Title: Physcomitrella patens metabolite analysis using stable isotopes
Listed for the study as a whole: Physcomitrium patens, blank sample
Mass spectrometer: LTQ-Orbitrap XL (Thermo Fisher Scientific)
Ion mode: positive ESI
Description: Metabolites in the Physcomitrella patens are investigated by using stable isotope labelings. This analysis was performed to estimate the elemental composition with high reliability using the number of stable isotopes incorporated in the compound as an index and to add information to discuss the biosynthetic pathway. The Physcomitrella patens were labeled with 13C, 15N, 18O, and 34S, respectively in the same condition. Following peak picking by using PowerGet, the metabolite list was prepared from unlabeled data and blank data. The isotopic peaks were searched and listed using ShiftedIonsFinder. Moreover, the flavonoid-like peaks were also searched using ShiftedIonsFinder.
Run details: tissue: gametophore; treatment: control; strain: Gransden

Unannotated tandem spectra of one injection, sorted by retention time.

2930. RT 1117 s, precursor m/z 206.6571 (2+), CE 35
MZ: 72.2750 h: 2 / MZ: 126.1943 h: 14 /
MZ: 130.1227 h: 100 / MZ: 131.0941 h: 10 /
MZ: 173.2210 h: 9 / MZ: 224.1980 h: 76 /
MZ: 225.2310 h: 9 / MZ: 240.2170 h: 11 /
MZ: 341.2574 h: 7

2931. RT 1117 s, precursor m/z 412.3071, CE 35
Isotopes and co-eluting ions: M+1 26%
MZ: 283.2703 h: 5 / MZ: 325.3042 h: 8 /
MZ: 353.2740 h: 100

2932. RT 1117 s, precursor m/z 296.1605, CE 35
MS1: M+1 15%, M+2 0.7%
MZ: 162.1053 h: 100 / MZ: 204.1545 h: 3 /
MZ: 278.1996 h: 21

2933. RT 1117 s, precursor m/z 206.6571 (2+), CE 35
MZ: 126.1483 h: 14 / MZ: 130.0893 h: 100 /
MZ: 131.2247 h: 9 / MZ: 173.1919 h: 8 /
MZ: 224.2295 h: 76 / MZ: 225.2645 h: 10 /
MZ: 240.1779 h: 8 / MZ: 341.2414 h: 7

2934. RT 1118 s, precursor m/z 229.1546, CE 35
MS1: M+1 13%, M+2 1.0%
MZ: 183.1956 h: 8 / MZ: 211.2382 h: 2 /
MZ: 212.1522 h: 100

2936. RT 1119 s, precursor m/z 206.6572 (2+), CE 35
MZ: 126.1584 h: 14 / MZ: 130.1324 h: 100 /
MZ: 131.1639 h: 10 / MZ: 173.1707 h: 8 /
MZ: 224.1851 h: 72 / MZ: 225.1913 h: 10 /
MZ: 240.1506 h: 10 / MZ: 341.2920 h: 7

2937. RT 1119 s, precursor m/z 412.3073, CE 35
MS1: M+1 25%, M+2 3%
MZ: 283.1886 h: 4 / MZ: 325.2960 h: 8 /
MZ: 353.2229 h: 100

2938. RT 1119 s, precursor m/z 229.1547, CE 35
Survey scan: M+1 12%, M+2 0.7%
MZ: 100.1381 h: 43 / MZ: 183.2055 h: 8 /
MZ: 212.1089 h: 100

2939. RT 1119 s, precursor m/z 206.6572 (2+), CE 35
MZ: 72.1617 h: 2 / MZ: 126.1680 h: 14 /
MZ: 130.0982 h: 100 / MZ: 131.2237 h: 9 /
MZ: 173.2379 h: 8 / MZ: 224.2144 h: 76 /
MZ: 225.2108 h: 9 / MZ: 240.2532 h: 10 /
MZ: 341.2808 h: 7

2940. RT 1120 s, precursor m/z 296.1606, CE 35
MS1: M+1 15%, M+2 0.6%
MZ: 162.1027 h: 100 / MZ: 204.1600 h: 2 /
MZ: 278.1633 h: 21

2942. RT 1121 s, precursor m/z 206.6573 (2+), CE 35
MZ: 126.1394 h: 15 / MZ: 130.0916 h: 100 /
MZ: 131.1446 h: 10 / MZ: 173.2854 h: 7 /
MZ: 224.1976 h: 73 / MZ: 225.1975 h: 10 /
MZ: 240.1978 h: 10 / MZ: 341.2353 h: 7

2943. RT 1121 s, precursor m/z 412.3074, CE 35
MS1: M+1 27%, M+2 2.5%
MZ: 283.1503 h: 4 / MZ: 325.3131 h: 7 /
MZ: 353.2355 h: 100

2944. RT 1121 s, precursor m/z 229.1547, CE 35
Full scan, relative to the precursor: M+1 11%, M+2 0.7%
MZ: 183.1753 h: 9 / MZ: 188.0600 h: 2 /
MZ: 211.0898 h: 3 / MZ: 212.1545 h: 100

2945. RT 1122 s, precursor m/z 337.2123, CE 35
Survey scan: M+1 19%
MZ: 119.1347 h: 4 / MZ: 123.1105 h: 2 /
MZ: 126.1287 h: 4 / MZ: 136.0948 h: 100 /
MZ: 144.0510 h: 2 / MZ: 147.0404 h: 6 /
MZ: 162.1196 h: 46 / MZ: 165.1778 h: 36 /
MZ: 173.0036 h: 3 / MZ: 182.1450 h: 73 /
MZ: 208.2268 h: 32 / MZ: 215.1325 h: 4 /
MZ: 232.1049 h: 22 / MZ: 233.0459 h: 8 /
MZ: 250.1438 h: 83 / MZ: 278.1738 h: 21 /
MZ: 291.1570 h: 10 / MZ: 292.9003 h: 2 /
MZ: 319.1880 h: 9 / MZ: 327.6634 h: 3

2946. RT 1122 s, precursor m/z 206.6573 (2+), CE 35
MZ: 126.1992 h: 13 / MZ: 130.1036 h: 100 /
MZ: 131.1896 h: 8 / MZ: 173.2836 h: 7 /
MZ: 224.1729 h: 76 / MZ: 225.2267 h: 9 /
MZ: 240.1526 h: 9 / MZ: 341.2695 h: 8

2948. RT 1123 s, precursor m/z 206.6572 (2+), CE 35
MZ: 126.1663 h: 15 / MZ: 130.1157 h: 100 /
MZ: 131.1441 h: 10 / MZ: 173.1958 h: 8 /
MZ: 224.1749 h: 74 / MZ: 225.2308 h: 9 /
MZ: 240.1937 h: 9 / MZ: 283.0341 h: 3 /
MZ: 341.2908 h: 7

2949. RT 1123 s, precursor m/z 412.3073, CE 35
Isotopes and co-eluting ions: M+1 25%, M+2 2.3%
MZ: 283.1686 h: 6 / MZ: 325.2782 h: 8 /
MZ: 353.2575 h: 100

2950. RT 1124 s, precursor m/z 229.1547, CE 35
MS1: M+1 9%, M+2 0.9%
MZ: 183.1869 h: 9 / MZ: 187.0132 h: 3 /
MZ: 187.9646 h: 4 / MZ: 211.0872 h: 5 /
MZ: 212.1346 h: 100

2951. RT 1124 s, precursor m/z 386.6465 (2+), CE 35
MZ: 363.6573 h: 4 / MZ: 377.6571 h: 100 /
MZ: 535.1892 h: 2

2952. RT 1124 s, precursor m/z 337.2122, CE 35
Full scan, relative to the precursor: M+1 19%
MZ: 107.1063 h: 3 / MZ: 119.1541 h: 8 /
MZ: 136.1687 h: 100 / MZ: 144.1729 h: 3 /
MZ: 162.0609 h: 36 / MZ: 165.0348 h: 41 /
MZ: 180.2225 h: 3 / MZ: 182.1472 h: 95 /
MZ: 187.2300 h: 4 / MZ: 208.1739 h: 46 /
MZ: 211.2328 h: 3 / MZ: 213.1042 h: 3 /
MZ: 215.0599 h: 6 / MZ: 232.2103 h: 16 /
MZ: 233.1597 h: 11 / MZ: 250.1106 h: 94 /
MZ: 273.3052 h: 24 / MZ: 278.1281 h: 15 /
MZ: 279.0411 h: 3 / MZ: 291.1483 h: 10 /
MZ: 294.9549 h: 6 / MZ: 295.9797 h: 3 /
MZ: 301.0027 h: 5 / MZ: 301.6818 h: 3 /
MZ: 309.2739 h: 3 / MZ: 319.0043 h: 31 /
MZ: 327.9508 h: 3 / MZ: 329.1582 h: 3

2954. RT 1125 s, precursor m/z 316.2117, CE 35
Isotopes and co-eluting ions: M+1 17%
MZ: 103.1266 h: 18 / MZ: 115.0359 h: 15 /
MZ: 119.9147 h: 2 / MZ: 123.1356 h: 100 /
MZ: 133.0571 h: 12 / MZ: 184.1861 h: 31 /
MZ: 185.1523 h: 4 / MZ: 216.0999 h: 5 /
MZ: 217.2595 h: 3 / MZ: 253.1546 h: 3 /
MZ: 254.9796 h: 8 / MZ: 256.2062 h: 5 /
MZ: 260.0869 h: 4 / MZ: 270.2032 h: 3 /
MZ: 273.2468 h: 3 / MZ: 274.1542 h: 7 /
MZ: 274.9551 h: 3 / MZ: 275.8578 h: 2 /
MZ: 294.0317 h: 2 / MZ: 297.2974 h: 9 /
MZ: 298.2012 h: 6 / MZ: 298.9915 h: 6 /
MZ: 303.2186 h: 7

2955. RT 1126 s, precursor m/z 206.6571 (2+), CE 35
MZ: 126.1558 h: 14 / MZ: 130.1099 h: 100 /
MZ: 131.1917 h: 4 / MZ: 164.9958 h: 4 /
MZ: 173.1552 h: 7 / MZ: 224.1966 h: 80 /
MZ: 225.1937 h: 6 / MZ: 240.1057 h: 9 /
MZ: 283.0507 h: 2 / MZ: 341.2416 h: 6

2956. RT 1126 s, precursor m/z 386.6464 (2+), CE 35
MZ: 363.6662 h: 3 / MZ: 377.6075 h: 100 /
MZ: 535.2806 h: 2

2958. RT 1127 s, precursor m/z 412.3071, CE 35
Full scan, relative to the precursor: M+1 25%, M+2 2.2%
MZ: 283.1897 h: 11 / MZ: 325.3176 h: 8 /
MZ: 353.2335 h: 100

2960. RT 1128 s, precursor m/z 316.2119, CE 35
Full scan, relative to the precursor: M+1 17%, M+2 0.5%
MZ: 102.1319 h: 100 / MZ: 115.1467 h: 3 /
MZ: 123.1604 h: 26 / MZ: 133.0231 h: 3 /
MZ: 184.0331 h: 7 / MZ: 255.0692 h: 3 /
MZ: 297.1768 h: 4 / MZ: 298.0927 h: 4

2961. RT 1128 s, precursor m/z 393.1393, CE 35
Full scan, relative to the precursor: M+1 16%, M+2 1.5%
MZ: 127.1155 h: 7 / MZ: 149.1263 h: 6 /
MZ: 150.1538 h: 3 / MZ: 173.1194 h: 3 /
MZ: 231.0454 h: 7 / MZ: 253.1798 h: 3 /
MZ: 279.9298 h: 3 / MZ: 311.0327 h: 4 /
MZ: 328.9709 h: 41 / MZ: 331.0607 h: 34 /
MZ: 339.2031 h: 5 / MZ: 346.1236 h: 11 /
MZ: 346.9894 h: 56 / MZ: 356.3396 h: 20 /
MZ: 357.0708 h: 100 / MZ: 374.9050 h: 97

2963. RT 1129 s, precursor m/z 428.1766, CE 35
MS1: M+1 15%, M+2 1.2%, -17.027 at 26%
MZ: 346.9593 h: 2 / MZ: 357.0201 h: 3 /
MZ: 375.0012 h: 9 / MZ: 392.9290 h: 100 /
MZ: 410.9936 h: 3

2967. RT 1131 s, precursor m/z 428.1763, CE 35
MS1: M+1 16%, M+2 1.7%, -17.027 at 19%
MZ: 356.9839 h: 3 / MZ: 375.0510 h: 11 /
MZ: 392.9441 h: 100 / MZ: 410.9533 h: 4

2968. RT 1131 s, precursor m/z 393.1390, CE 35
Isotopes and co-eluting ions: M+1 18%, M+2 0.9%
MZ: 127.0225 h: 5 / MZ: 149.1122 h: 7 /
MZ: 150.1705 h: 3 / MZ: 166.9483 h: 3 /
MZ: 173.0346 h: 3 / MZ: 231.0636 h: 8 /
MZ: 253.0565 h: 2 / MZ: 279.9261 h: 3 /
MZ: 311.1695 h: 5 / MZ: 329.0346 h: 40 /
MZ: 331.0665 h: 33 / MZ: 339.1883 h: 5 /
MZ: 346.8041 h: 67 / MZ: 356.3943 h: 24 /
MZ: 357.0232 h: 100 / MZ: 374.4315 h: 19 /
MZ: 375.0996 h: 88 / MZ: 383.6688 h: 2

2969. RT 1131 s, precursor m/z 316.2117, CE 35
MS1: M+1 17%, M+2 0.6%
MZ: 123.1580 h: 100 / MZ: 130.1326 h: 27 /
MZ: 132.8977 h: 8 / MZ: 184.2020 h: 36 /
MZ: 188.2079 h: 5 / MZ: 205.1828 h: 9 /
MZ: 244.2369 h: 2 / MZ: 250.3171 h: 2 /
MZ: 254.8675 h: 13 / MZ: 270.1943 h: 28 /
MZ: 272.2828 h: 3 / MZ: 280.1361 h: 13 /
MZ: 285.1953 h: 7 / MZ: 288.1807 h: 2 /
MZ: 292.9926 h: 2 / MZ: 294.7781 h: 4 /
MZ: 298.0439 h: 35 / MZ: 298.9656 h: 9 /
MZ: 301.9206 h: 6 / MZ: 307.1367 h: 3
